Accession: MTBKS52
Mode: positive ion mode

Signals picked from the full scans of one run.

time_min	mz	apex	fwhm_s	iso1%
12.26	195.995	2.9e1	5	-
12.27	110.019	7.7e1	8	-
12.27	496.347	5.8e1	5	-
12.27	100.007	1.4e1	3	-
12.27	130.006	9.1e0	6	-
12.28	114.014	1.2e1	2	-
12.28	1102.619	3.0e0	4	-
12.29	223.985	6.2e1	5	-
12.29	110.520	1.4e1	4	-
12.30	496.325	3.5e1	5	-
12.30	113.968	3.1e1	5	-
12.30	112.701	3.0e0	4	-
12.30	137.963	1.2e1	4	-
12.31	158.004	1.1e1	3	-
12.32	102.029	1.5e1	6	-
12.33	141.959	6.8e1	10	-
12.34	126.969	1.2e1	3	-
12.34	166.950	9.1e0	5	-
12.34	112.799	4.1e0	5	-
12.35	109.015	8.1e0	4	-
12.35	109.519	5.1e0	6	-
12.35	130.969	2.8e1	7	-
12.35	236.938	1.1e1	3	-
12.35	155.966	1.0e1	3	-
12.36	100.510	5.5e1	24	-
12.36	165.983	3.6e1	4	-
12.36	179.000	1.1e1	5	-
12.37	112.518	4.4e1	14	-
12.37	140.954	2.6e1	4	-
12.37	130.013	1.0e1	7	-
12.38	139.991	4.2e1	7	-
12.38	110.535	7.0e0	6	-
12.39	101.073	2.5e1	4	-
12.39	128.958	1.4e1	5	-
12.40	126.980	1.1e1	4	-
12.40	355.918	6.1e0	5	-
12.41	110.018	7.2e1	15	-
12.41	181.999	9.1e0	4	-
12.41	249.909	5.1e0	3	-
12.42	108.025	1.3e1	4	-
